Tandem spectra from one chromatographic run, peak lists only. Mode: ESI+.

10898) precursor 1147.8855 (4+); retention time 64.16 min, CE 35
1674.1788 <3>; 1582.9109 <4>; 1526.5248 <9>; 1525.8170 <4>; 1469.8942 <13>;
1469.2191 <15>; 1420.9998 <8>; 1420.0737 <60>; 1370.8563 <40>; 1369.9667 <7>;
1335.6622 <41>; 1334.7693 <100>; 1121.8741 <3>; 962.6852 <6>; 961.8282 <44>;
953.0259 <4>; 938.8610 <4>; 927.3073 <8>; 926.3499 <28>; 917.3014 <3>;
912.7371 <7>; 905.8630 <7>; 896.8632 <3>; 877.5656 <4>; 876.8169 <29>;
868.0430 <4>; 855.7145 <5>; 827.9604 <6>; 827.2046 <18>; 820.4569 <4>;
818.4161 <3>; 771.1074 <5>; 770.4725 <5>; 762.0045 <6>; 714.6112 <5>;
686.5576 <3>

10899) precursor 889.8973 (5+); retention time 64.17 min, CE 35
1457.0867 <3>; 1408.8643 <5>; 1363.9022 <13>; 1150.1115 <3>; 1126.1462 <3>;
1093.6426 <2>; 1087.6582 <9>; 1069.6851 <2>; 1050.7522 <12>; 1045.4990 <8>;
1034.5273 <4>; 1013.6709 <14>; 1012.8101 <100>; 1007.1025 <3>; 988.7062 <8>;
873.5067 <3>; 871.4418 <13>; 853.4156 <5>; 852.7065 <8>; 832.6855 <4>;
820.8958 <4>; 798.5446 <3>; 793.3745 <2>; 764.2230 <3>; 737.2052 <3>;
726.1457 <4>; 705.7505 <7>; 704.9465 <69>; 695.9002 <10>; 648.3063 <13>;
641.3150 <3>; 640.1379 <3>; 591.7943 <4>; 580.2545 <2>; 519.2370 <6>;
474.8314 <3>

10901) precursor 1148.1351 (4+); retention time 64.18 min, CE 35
1369.0509 <16>; 1185.1057 <6>; 1129.8545 <100>; 1113.5558 <19>; 1111.2115 <64>;
1103.2762 <18>; 1098.1299 <48>; 1097.2849 <44>; 1089.9637 <7>; 1086.4138 <13>;
1080.5536 <52>; 985.5380 <41>; 957.6543 <23>; 954.0200 <11>; 941.7493 <36>;
911.9614 <30>; 881.6412 <13>; 796.2938 <27>; 431.3679 <6>; 416.1189 <8>

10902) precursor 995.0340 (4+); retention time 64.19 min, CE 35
1583.5348 <7>; 1393.8864 <4>; 1370.4406 <5>; 1369.4977 <35>; 1264.7290 <5>;
1239.6353 <8>; 1238.7158 <13>; 1222.5397 <5>; 1220.6844 <4>; 1215.9312 <7>;
1214.8665 <75>; 1202.1404 <6>; 1186.5685 <21>; 1140.5215 <5>; 1139.3973 <11>;
1130.2836 <25>; 1129.5483 <65>; 1080.7900 <26>; 1080.1541 <100>; 1012.1710 <6>;
976.2656 <9>; 946.4706 <6>; 923.1718 <5>; 913.4945 <28>; 909.1163 <61>;
885.2229 <6>; 859.7363 <25>; 858.2954 <5>; 803.2107 <19>; 774.6458 <25>;
765.2286 <6>; 743.3295 <4>; 724.9452 <11>; 678.7697 <6>; 619.7375 <5>;
519.2361 <5>

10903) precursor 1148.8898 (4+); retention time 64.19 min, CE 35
1674.3170 <5>; 1526.5919 <6>; 1525.7863 <12>; 1469.7173 <22>; 1468.9032 <20>;
1443.5131 <4>; 1420.6777 <18>; 1419.7891 <42>; 1371.4913 <4>; 1370.5775 <61>;
1369.9266 <30>; 1358.8665 <4>; 1336.0095 <3>; 1334.9596 <100>; 1334.3364 <38>;
1122.0510 <4>; 1044.5836 <6>; 994.8223 <4>; 980.0144 <5>; 961.7448 <59>;
926.2244 <37>; 917.2208 <4>; 912.0621 <8>; 905.2693 <10>; 876.6880 <30>;
867.5343 <6>; 855.5712 <6>; 827.7408 <14>; 827.1029 <20>; 813.2612 <4>;
770.5544 <24>; 763.6078 <3>; 761.6422 <8>; 714.6956 <5>; 687.1198 <6>;
678.3901 <7>

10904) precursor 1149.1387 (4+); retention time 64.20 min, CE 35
1610.1986 <9>; 1582.3159 <5>; 1526.6398 <12>; 1525.7816 <10>; 1470.5896 <4>;
1469.4639 <45>; 1420.5695 <28>; 1419.7954 <53>; 1371.0599 <35>; 1370.2113 <29>;
1358.9250 <6>; 1335.5359 <62>; 1334.7207 <100>; 1103.0206 <4>; 962.6543 <13>;
961.8771 <45>; 952.5608 <4>; 938.5793 <5>; 927.2781 <8>; 926.6218 <15>;
925.9772 <14>; 912.0863 <4>; 905.9396 <6>; 904.9705 <9>; 877.8907 <6>;
877.0780 <28>; 876.4323 <21>; 869.6898 <7>; 854.3325 <5>; 827.2524 <28>;
820.0568 <12>; 818.1765 <6>; 771.6472 <4>; 770.5865 <21>; 762.6215 <4>;
761.5617 <5>

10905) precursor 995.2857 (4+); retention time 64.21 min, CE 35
1370.4626 <7>; 1369.4882 <17>; 1238.6154 <9>; 1221.7063 <3>; 1220.6985 <3>;
1217.1909 <3>; 1215.9163 <6>; 1214.9224 <39>; 1202.5789 <3>; 1187.2188 <4>;
1186.5264 <9>; 1159.7758 <2>; 1139.6211 <3>; 1130.7584 <9>; 1129.9451 <61>;
1081.2769 <6>; 1080.3953 <100>; 1074.6775 <3>; 1026.6647 <4>; 976.8136 <6>;
973.6827 <3>; 962.8740 <3>; 937.8392 <3>; 914.4814 <2>; 913.6012 <26>;
909.6956 <14>; 908.9963 <43>; 862.8351 <3>; 859.5963 <33>; 803.6937 <4>;
802.9124 <10>; 775.1456 <3>; 774.4509 <15>; 743.8337 <4>; 570.2129 <3>;
504.5121 <3>

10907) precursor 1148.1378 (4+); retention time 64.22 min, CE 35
1707.1635 <9>; 1688.1552 <42>; 1346.0511 <9>; 1334.2994 <41>; 1130.1821 <59>;
1121.1887 <8>; 1117.5729 <34>; 1107.9061 <46>; 1091.8735 <19>; 1069.0037 <11>;
1050.3425 <14>; 1010.1936 <28>; 999.3394 <21>; 992.6566 <40>; 984.5386 <9>;
982.8851 <100>; 949.5159 <13>; 876.8778 <24>; 873.2561 <90>; 863.7009 <24>;
861.2953 <5>; 821.5347 <8>; 726.5671 <21>; 712.5443 <15>; 654.1245 <12>;
641.3749 <39>; 601.4685 <41>; 475.3679 <25>

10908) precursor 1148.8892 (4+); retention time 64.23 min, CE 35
1610.0040 <11>; 1582.7471 <5>; 1526.0872 <9>; 1525.4620 <3>; 1470.0897 <4>;
1469.2987 <31>; 1421.1891 <4>; 1420.0682 <23>; 1419.4287 <22>; 1371.2516 <7>;
1370.4447 <17>; 1369.8123 <14>; 1335.6279 <21>; 1334.6415 <100>; 1315.8875 <3>;
1301.2211 <3>; 1130.4180 <2>; 962.6587 <5>; 961.6820 <32>; 927.2144 <3>;
926.1711 <28>; 912.1733 <8>; 905.0610 <11>; 898.5220 <3>; 877.6517 <3>;
876.7271 <25>; 869.8252 <4>; 867.8031 <4>; 848.8632 <5>; 827.4323 <11>;
820.1779 <6>; 818.1166 <4>; 770.7937 <12>; 762.4309 <3>; 714.1370 <6>;
640.1666 <3>

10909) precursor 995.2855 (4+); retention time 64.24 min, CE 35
1449.4183 <5>; 1369.6948 <41>; 1239.7401 <16>; 1238.5563 <35>; 1220.4935 <24>;
1215.9774 <14>; 1215.3257 <67>; 1214.6727 <88>; 1186.5309 <26>; 1139.4792 <11>;
1130.7108 <14>; 1129.9270 <100>; 1081.7739 <9>; 1080.7515 <94>; 1080.1238 <99>;
1078.5049 <6>; 973.8604 <5>; 973.1235 <5>; 963.2877 <5>; 958.1045 <8>;
946.7517 <7>; 913.6663 <82>; 913.0601 <12>; 910.1261 <5>; 909.1254 <95>;
891.2806 <6>; 859.7184 <50>; 850.3049 <13>; 803.0709 <20>; 774.4233 <27>;
744.2415 <5>; 737.4612 <6>; 724.9196 <10>; 619.8984 <11>; 579.3564 <9>;
496.2814 <6>

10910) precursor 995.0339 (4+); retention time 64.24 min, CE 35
1370.2596 <12>; 1369.4191 <25>; 1239.8738 <7>; 1220.5837 <7>; 1215.3259 <18>;
1214.6882 <45>; 1202.7971 <6>; 1186.9725 <11>; 1186.2856 <42>; 1170.7994 <6>;
1139.3394 <11>; 1130.6119 <7>; 1129.6865 <78>; 1115.7896 <9>; 1080.8218 <46>;
1080.1101 <100>; 1026.3440 <6>; 976.3029 <9>; 973.8076 <6>; 951.9958 <6>;
913.5315 <50>; 909.0754 <50>; 896.5239 <6>; 860.2821 <8>; 859.4958 <29>;
851.2291 <7>; 843.4480 <6>; 808.4808 <6>; 803.0254 <28>; 794.1586 <7>;
775.0562 <5>; 774.4249 <8>; 743.1064 <7>; 725.0297 <15>; 693.8824 <7>;
619.6375 <16>

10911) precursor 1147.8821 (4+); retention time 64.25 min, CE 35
1201.2703 <75>; 1141.4500 <23>; 1103.5442 <72>; 1085.3827 <40>; 985.5175 <84>;
984.3499 <100>; 889.1820 <67>; 849.3645 <21>; 836.5195 <95>; 649.1190 <63>;
618.4167 <58>; 617.0780 <21>; 464.2915 <54>

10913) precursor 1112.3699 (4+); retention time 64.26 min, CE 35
1631.4481 <2>; 1576.1373 <2>; 1575.1927 <3>; 1521.2877 <3>; 1519.7736 <4>;
1518.7544 <100>; 1486.7939 <3>; 1410.0444 <5>; 1408.7150 <6>; 1364.7476 <3>;
1363.9371 <24>; 1295.7911 <4>; 1235.2004 <2>; 1069.6785 <2>; 1051.2234 <3>;
1050.4761 <7>; 1045.6370 <3>; 1013.6589 <3>; 1012.8544 <20>; 859.9287 <3>;
803.0275 <3>; 704.9233 <19>; 696.1882 <5>; 673.0571 <4>; 648.5447 <11>

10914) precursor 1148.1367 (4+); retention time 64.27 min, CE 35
1418.3849 <11>; 1378.7003 <100>; 1290.3279 <11>; 1166.8883 <15>; 1130.5071 <6>;
1129.4424 <57>; 1128.3474 <64>; 1081.7000 <21>; 1075.4971 <11>; 1059.8446 <21>;
967.4692 <15>; 903.8931 <20>; 881.0485 <18>; 825.6570 <18>; 709.2152 <9>;
691.0336 <75>; 681.6696 <16>; 563.5208 <26>; 549.2140 <14>; 521.1548 <16>;
507.0311 <34>; 450.2091 <7>

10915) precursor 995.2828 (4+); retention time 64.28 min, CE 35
1448.5038 <5>; 1370.2224 <24>; 1369.4326 <17>; 1264.8574 <5>; 1264.1820 <12>;
1238.5032 <19>; 1221.7198 <5>; 1220.5587 <9>; 1215.7808 <4>; 1215.0120 <60>;
1186.4412 <22>; 1139.7236 <10>; 1130.7729 <9>; 1129.9219 <100>; 1082.1904 <10>;
1080.7634 <94>; 1080.1194 <68>; 1078.5360 <11>; 1026.6014 <6>; 976.4214 <7>;
975.3429 <8>; 923.9629 <4>; 913.6102 <51>; 909.2465 <89>; 860.0392 <17>;
859.3929 <28>; 841.8975 <4>; 809.7594 <7>; 803.1046 <25>; 774.4879 <21>;
754.0849 <5>; 744.2791 <4>; 743.2028 <9>; 711.2308 <5>; 619.8448 <8>;
437.2443 <4>

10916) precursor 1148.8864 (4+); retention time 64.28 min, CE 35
1673.8429 <4>; 1639.1442 <4>; 1609.8384 <11>; 1582.8331 <6>; 1526.4498 <9>;
1525.7455 <21>; 1469.9771 <15>; 1469.2804 <29>; 1420.5422 <28>; 1419.7412 <55>;
1371.0166 <15>; 1370.1798 <58>; 1335.7992 <7>; 1334.9584 <100>; 1334.3173 <37>;
1193.8547 <3>; 1044.5261 <5>; 962.5964 <6>; 961.7378 <68>; 938.5127 <4>;
926.2327 <29>; 917.4513 <4>; 912.3723 <6>; 876.8414 <48>; 869.6008 <6>;
848.5548 <3>; 840.8938 <4>; 827.1835 <13>; 820.1128 <5>; 813.0837 <4>;
770.5432 <26>; 763.5517 <3>; 761.7006 <5>; 714.2222 <7>; 686.6370 <6>;
657.3973 <5>

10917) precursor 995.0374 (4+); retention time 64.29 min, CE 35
1370.7992 <12>; 1369.6479 <25>; 1264.6058 <8>; 1248.2251 <6>; 1238.5730 <14>;
1215.3374 <18>; 1214.6804 <53>; 1186.7015 <23>; 1186.0599 <21>; 1139.5138 <12>;
1129.7887 <88>; 1121.7158 <6>; 1080.3829 <100>; 1078.4502 <10>; 976.5393 <13>;
973.9636 <9>; 972.7832 <8>; 958.0508 <7>; 946.2515 <7>; 933.7299 <6>;
914.2329 <5>; 913.3622 <16>; 909.5918 <27>; 908.8575 <91>; 885.8843 <8>;
860.1217 <20>; 859.3160 <39>; 812.6244 <5>; 808.3873 <7>; 803.0247 <13>;
777.4976 <6>; 775.0365 <5>; 774.2861 <16>; 754.2960 <7>; 701.6224 <6>;
619.7894 <6>

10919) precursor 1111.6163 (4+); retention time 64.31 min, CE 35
1574.8748 <12>; 1519.3508 <12>; 1518.4130 <100>; 1413.8899 <2>; 1408.7781 <10>;
1363.8243 <10>; 1315.3843 <5>; 1296.0360 <4>; 1187.9069 <3>; 1182.6379 <3>;
1094.6140 <4>; 1093.4519 <7>; 1053.7908 <3>; 1012.9731 <15>; 993.0488 <2>;
939.0513 <2>; 913.7341 <6>; 850.3920 <7>; 836.9664 <6>; 803.0773 <4>;
793.5953 <2>; 704.9161 <30>; 669.5215 <4>; 648.5135 <5>; 640.3392 <9>;
625.7038 <3>; 569.4486 <3>; 556.3671 <5>; 499.8674 <2>

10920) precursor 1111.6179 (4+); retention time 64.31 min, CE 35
1575.9457 <3>; 1575.0502 <2>; 1518.8370 <100>; 1408.6049 <3>; 1364.4532 <11>;
1363.7037 <2>; 1295.7878 <3>; 1182.4912 <2>; 1088.5232 <2>; 1050.4263 <6>;
1012.9026 <11>; 859.7146 <5>; 704.9908 <21>; 696.3270 <4>; 690.9641 <4>;
648.5694 <10>; 639.8026 <4>; 613.1937 <2>; 420.9655 <3>

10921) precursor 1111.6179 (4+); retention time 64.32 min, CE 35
1093.7628 <12>; 1075.7021 <53>; 1051.9073 <52>; 1034.2557 <100>; 1025.1545 <26>;
1023.1453 <20>; 957.5312 <30>; 949.3414 <83>; 909.4583 <11>; 869.3541 <82>;
773.6293 <36>; 763.6525 <93>; 749.8192 <20>; 735.4413 <23>; 710.6410 <37>;
701.8288 <28>

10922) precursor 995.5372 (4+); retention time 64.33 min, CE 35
1370.1703 <14>; 1369.4185 <23>; 1264.4008 <5>; 1240.7483 <4>; 1239.5223 <12>;
1238.6406 <13>; 1221.5294 <5>; 1220.4966 <5>; 1215.9075 <12>; 1214.9919 <57>;
1187.5098 <6>; 1186.5961 <24>; 1156.9821 <6>; 1130.0964 <100>; 1127.9336 <4>;
1081.2505 <27>; 1080.3707 <92>; 1078.4761 <4>; 1069.5916 <6>; 975.8370 <5>;
973.6754 <6>; 932.8855 <4>; 914.4740 <5>; 913.4675 <43>; 910.1742 <6>;
909.1893 <71>; 860.5129 <9>; 859.6647 <30>; 850.4170 <4>; 843.4291 <5>;
803.0253 <14>; 775.6099 <4>; 774.5315 <24>; 753.4572 <4>; 743.3468 <9>;
579.4850 <4>

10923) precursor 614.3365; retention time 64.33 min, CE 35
605.6059 <19>; 604.5920 <12>; 597.5280 <9>; 596.3484 <100>; 595.5009 <85>;
583.3458 <20>; 579.2277 <15>; 578.3595 <29>; 577.4573 <13>; 570.2677 <19>;
569.2663 <25>; 568.2254 <20>; 567.0744 <7>; 563.0037 <17>; 557.0701 <9>;
556.2049 <8>; 555.4128 <10>; 553.9504 <10>; 550.5558 <10>; 539.6820 <15>;
514.2994 <7>; 509.5906 <11>; 494.9590 <10>; 488.1215 <16>; 487.2234 <7>;
478.1786 <7>; 470.2209 <8>; 454.5535 <10>; 453.1339 <8>; 448.4898 <6>;
433.4213 <12>; 410.0132 <7>; 347.1755 <9>; 296.0717 <7>; 263.1744 <13>;
257.2273 <8>

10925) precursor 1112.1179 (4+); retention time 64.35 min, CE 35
1579.6183 <5>; 1520.1088 <3>; 1519.3810 <3>; 1518.5089 <100>; 1486.3531 <3>;
1470.0647 <10>; 1430.1720 <5>; 1413.6704 <6>; 1408.7588 <12>; 1377.0515 <4>;
1364.4962 <5>; 1363.8568 <22>; 1279.8206 <6>; 1210.2373 <4>; 1094.7493 <5>;
1050.4878 <7>; 1012.6709 <10>; 982.6165 <5>; 929.6251 <3>; 859.4325 <15>;
850.3357 <3>; 819.7144 <3>; 810.1757 <6>; 793.5931 <3>; 767.6309 <5>;
704.8626 <51>; 696.7024 <3>; 690.8499 <5>; 684.5428 <3>; 648.5420 <3>;
639.5750 <5>; 592.0709 <15>; 535.1617 <4>; 478.5247 <3>; 468.3926 <5>;
379.1031 <3>

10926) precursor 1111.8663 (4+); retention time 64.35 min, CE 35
1530.6250 <77>; 1508.2819 <36>; 1195.3484 <69>; 1080.0150 <47>; 1076.0129 <12>;
1063.2345 <39>; 1008.2460 <23>; 980.3179 <7>; 977.6992 <100>; 948.4268 <18>;
932.4951 <47>; 911.2147 <10>; 897.2080 <28>; 893.3345 <21>; 889.6100 <41>;
881.1212 <33>; 845.3688 <20>; 811.9346 <25>; 787.6495 <52>; 783.4113 <45>;
665.5593 <16>; 636.1869 <92>; 529.3741 <85>

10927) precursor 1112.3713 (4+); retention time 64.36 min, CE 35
1575.1581 <7>; 1519.4614 <4>; 1518.7164 <100>; 1410.0958 <3>; 1408.8335 <8>;
1364.2834 <5>; 1295.6021 <3>; 1255.9119 <4>; 1178.7573 <3>; 1095.0275 <3>;
1093.8417 <4>; 1050.8668 <6>; 1045.0759 <5>; 1013.0695 <18>; 942.8997 <2>;
859.6317 <4>; 737.3822 <3>; 705.0065 <20>; 696.2028 <2>; 690.5751 <3>;
649.1149 <4>; 648.4077 <8>; 639.8188 <4>; 583.5681 <3>

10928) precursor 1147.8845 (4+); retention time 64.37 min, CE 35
1565.8446 <63>; 1427.0570 <24>; 1391.2118 <88>; 1130.3434 <53>; 1129.3685 <78>;
1103.5402 <67>; 1099.4319 <19>; 1093.1758 <100>; 1037.0913 <41>; 1033.8916 <15>;
1028.4292 <33>; 1018.1460 <28>; 854.5081 <42>; 817.3533 <67>; 780.1816 <61>;
762.7725 <36>; 751.8225 <28>; 716.1816 <13>; 677.7512 <29>; 585.6086 <32>;
340.3448 <15>

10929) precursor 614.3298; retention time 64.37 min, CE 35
605.5231 <11>; 599.4811 <11>; 597.3845 <12>; 596.3589 <83>; 595.4057 <100>;
588.3251 <16>; 586.6290 <11>; 581.4964 <15>; 573.1053 <9>; 571.3061 <9>;
569.4293 <13>; 568.6396 <35>; 559.6440 <8>; 556.3177 <13>; 555.3461 <9>;
551.3351 <15>; 549.4178 <14>; 548.8167 <15>; 539.3262 <11>; 529.2553 <9>;
519.3826 <12>; 518.5063 <9>; 493.9724 <11>; 459.1606 <15>; 451.7253 <18>;
432.2605 <16>; 430.8272 <24>; 423.3583 <14>; 415.2242 <12>; 404.2596 <9>;
398.1338 <10>; 381.8989 <10>; 373.3971 <10>; 316.1211 <12>; 291.1389 <14>;
269.1443 <15>

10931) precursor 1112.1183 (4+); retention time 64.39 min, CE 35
1574.9188 <11>; 1551.4479 <3>; 1550.4115 <5>; 1518.5206 <100>; 1486.5104 <6>;
1413.6063 <7>; 1408.7644 <7>; 1363.8536 <11>; 1295.7676 <5>; 1182.6068 <4>;
1180.8580 <3>; 1178.2412 <2>; 1095.0696 <3>; 1094.0149 <5>; 1050.4589 <4>;
1045.2020 <3>; 1039.1371 <5>; 1034.5439 <2>; 1012.8210 <7>; 1000.1418 <3>;
998.7708 <2>; 935.8365 <3>; 859.5084 <6>; 810.0139 <4>; 737.0498 <3>;
704.9253 <35>; 696.3271 <2>; 682.6545 <2>; 648.5823 <10>; 639.7996 <3>;
639.1949 <5>; 591.8622 <5>; 582.8191 <3>; 575.4259 <4>; 491.3156 <4>;
474.4241 <3>

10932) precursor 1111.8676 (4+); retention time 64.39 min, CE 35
1526.5024 <57>; 1409.1019 <23>; 1203.5952 <16>; 1093.9653 <20>; 1093.3523 <100>;
1084.6448 <58>; 1083.9878 <25>; 1080.6388 <83>; 1075.7000 <71>; 1067.3218 <45>;
1049.5638 <51>; 1012.6292 <65>; 982.2693 <20>; 964.4758 <22>; 962.2004 <38>;
933.2219 <34>; 911.4758 <24>; 845.6012 <35>; 820.8540 <20>; 801.5206 <22>;
787.9141 <18>; 769.0054 <36>; 659.6870 <11>; 568.3832 <45>

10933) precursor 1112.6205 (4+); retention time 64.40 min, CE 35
1575.8818 <3>; 1575.1818 <5>; 1520.5364 <2>; 1519.5831 <42>; 1518.8400 <100>;
1414.6646 <3>; 1413.8900 <2>; 1410.8685 <3>; 1409.9869 <5>; 1408.8500 <6>;
1364.1791 <11>; 1295.7831 <3>; 1050.9009 <3>; 1013.1818 <28>; 1012.5059 <4>;
859.8297 <3>; 705.5319 <12>; 704.9182 <20>; 696.2150 <2>; 673.2670 <2>;
649.4537 <3>; 648.6522 <13>; 639.3950 <3>; 592.0599 <5>; 583.1892 <3>

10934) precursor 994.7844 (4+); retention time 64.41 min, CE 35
1370.6398 <5>; 1369.5831 <20>; 1240.7356 <4>; 1239.6802 <15>; 1238.7217 <6>;
1221.6329 <5>; 1220.6198 <8>; 1215.9907 <14>; 1215.0923 <69>; 1186.6362 <23>;
1139.4576 <5>; 1131.0007 <13>; 1130.3833 <47>; 1129.7412 <30>; 1128.1246 <5>;
1080.9221 <100>; 1080.0864 <41>; 1069.9919 <5>; 1067.2928 <4>; 1026.3512 <5>;
976.7908 <4>; 975.4691 <5>; 913.9243 <23>; 913.2480 <16>; 910.1593 <10>;
909.4948 <36>; 908.8746 <33>; 859.6261 <39>; 851.2300 <4>; 810.2163 <4>;
805.4598 <4>; 803.1014 <14>; 775.1360 <7>; 774.4738 <14>; 743.3309 <7>;
725.0583 <5>

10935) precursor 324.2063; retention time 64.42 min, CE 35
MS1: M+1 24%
268.1599 <100>; 212.0902 <3>

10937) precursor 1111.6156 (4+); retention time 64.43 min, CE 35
1632.3901 <4>; 1576.4662 <2>; 1575.5465 <7>; 1520.4253 <4>; 1519.5975 <37>;
1518.8412 <100>; 1487.1276 <3>; 1470.3075 <3>; 1413.9961 <3>; 1409.8771 <6>;
1408.8641 <6>; 1365.0656 <6>; 1364.2466 <14>; 1235.6326 <2>; 1188.2432 <2>;
1178.8083 <2>; 1050.5908 <3>; 1013.0173 <22>; 988.8398 <3>; 860.6543 <3>;
859.9216 <5>; 737.0632 <3>; 706.1152 <2>; 705.2211 <35>; 696.2910 <3>;
648.6343 <19>; 640.7789 <2>; 639.9994 <2>; 591.8384 <4>; 583.0475 <5>

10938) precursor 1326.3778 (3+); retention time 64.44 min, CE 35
1747.9994 <5>; 1690.7504 <9>; 1617.2704 <100>; 1616.6230 <2>; 1568.5339 <6>;
1548.0388 <2>; 1525.5464 <3>; 1524.7743 <2>; 1475.5409 <66>; 1419.0278 <23>;
1369.9832 <17>; 1369.3738 <29>; 1242.4799 <2>; 1238.5776 <8>; 1220.5443 <5>;
1214.8690 <8>; 1202.4341 <3>; 1121.5153 <4>; 1079.9956 <2>; 1027.5173 <2>;
1026.4866 <7>; 1008.3914 <7>; 1006.7391 <4>; 990.4850 <2>; 725.2844 <3>;
707.4531 <2>

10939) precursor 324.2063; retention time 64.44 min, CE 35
268.1565 <100>; 212.1308 <3>

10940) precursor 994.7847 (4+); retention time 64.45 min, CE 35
1510.4691 <12>; 1484.2466 <11>; 1342.9186 <16>; 1268.6953 <10>; 1243.7537 <12>;
1238.5903 <21>; 1220.5675 <11>; 1216.0498 <9>; 1214.9841 <21>; 1130.3396 <39>;
1129.7144 <94>; 1080.2015 <74>; 1006.7445 <13>; 977.7299 <18>; 976.2944 <36>;
954.7599 <8>; 950.5427 <13>; 944.7544 <12>; 929.0951 <9>; 917.1705 <11>;
914.1489 <17>; 913.3005 <100>; 908.9331 <69>; 862.7220 <10>; 859.7100 <33>;
850.7360 <19>; 830.2610 <13>; 805.5389 <9>; 803.0750 <20>; 743.2326 <10>;
636.8099 <18>; 615.6360 <9>; 583.4363 <14>; 550.5627 <9>; 540.3690 <9>;
520.5044 <8>

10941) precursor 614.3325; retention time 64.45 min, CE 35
612.3077 <10>; 606.0235 <6>; 604.5007 <8>; 601.0795 <11>; 599.6614 <7>;
597.3018 <6>; 596.2612 <100>; 595.2974 <41>; 590.4865 <7>; 587.1927 <5>;
581.3188 <5>; 579.3137 <7>; 578.3325 <9>; 570.4871 <11>; 569.4843 <24>;
568.5296 <6>; 567.5788 <17>; 554.7729 <8>; 553.4579 <14>; 541.4083 <5>;
527.9365 <6>; 525.3821 <12>; 522.6304 <11>; 515.5139 <8>; 505.9485 <6>;
488.4399 <9>; 487.1953 <7>; 482.4095 <6>; 479.3803 <9>; 472.3543 <7>;
452.1848 <15>; 431.0411 <8>; 426.4122 <10>; 387.2047 <8>; 305.3823 <7>;
212.9351 <9>

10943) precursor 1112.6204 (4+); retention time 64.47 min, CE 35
1575.6034 <7>; 1519.6154 <30>; 1518.8632 <100>; 1409.8478 <6>; 1408.7838 <9>;
1364.5565 <21>; 1363.8256 <4>; 1045.3185 <4>; 1024.1035 <3>; 1014.0065 <3>;
1013.0757 <30>; 1000.5896 <2>; 859.5856 <6>; 706.1302 <4>; 705.0692 <26>;
696.5802 <4>; 695.8612 <5>; 648.4769 <16>; 640.6926 <3>; 639.6682 <2>;
634.6079 <3>; 625.6545 <3>; 612.7882 <2>; 592.0524 <7>; 582.9390 <2>

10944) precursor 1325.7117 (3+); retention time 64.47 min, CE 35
1748.2787 <3>; 1691.3871 <6>; 1690.4874 <4>; 1618.7633 <4>; 1618.1278 <19>;
1617.3680 <100>; 1604.1097 <12>; 1568.8151 <4>; 1525.1188 <3>; 1476.0951 <70>;
1475.3511 <27>; 1462.4889 <6>; 1419.6647 <29>; 1418.9347 <20>; 1369.8047 <92>;
1369.0632 <4>; 1356.3717 <3>; 1239.6069 <5>; 1238.5728 <6>; 1221.6038 <3>;
1220.6699 <6>; 1215.6816 <6>; 1214.8217 <11>; 1202.3447 <8>; 1139.5975 <4>;
1129.7446 <4>; 1127.8547 <6>; 1121.2614 <4>; 1080.2095 <4>; 1026.4626 <6>;
1008.4714 <5>; 1006.8435 <3>; 990.4318 <4>; 743.4121 <5>; 725.3669 <4>;
707.3636 <6>

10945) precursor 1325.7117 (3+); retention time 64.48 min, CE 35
1812.8695 <2>; 1748.2977 <8>; 1691.7328 <3>; 1690.8507 <11>; 1618.6427 <4>;
1617.6097 <57>; 1616.9867 <98>; 1568.7372 <9>; 1524.8610 <2>; 1476.5956 <5>;
1475.6349 <100>; 1419.1079 <46>; 1370.6084 <4>; 1369.5260 <89>; 1360.2794 <2>;
1287.0295 <2>; 1238.5830 <15>; 1220.5502 <9>; 1215.5175 <5>; 1214.8809 <17>;
1202.6433 <3>; 1186.2703 <2>; 1139.5718 <5>; 1127.5580 <6>; 1121.4673 <2>;
1080.2286 <2>; 1026.4528 <13>; 1008.5248 <9>; 990.3218 <5>; 743.5175 <5>;
726.4434 <2>; 725.4727 <4>; 707.2316 <2>; 596.0720 <2>

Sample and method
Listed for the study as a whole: Petroselinum crispum, blank sample
Instrument: LTQ-FT (Thermo Fisher Scientific)
Sample: treatment: cultivation shelf grown; tissue: shoot; organism: Petroselinum crispum; cultivar: Paramount
Dataset: LC-MS analysis of parsley
Accession: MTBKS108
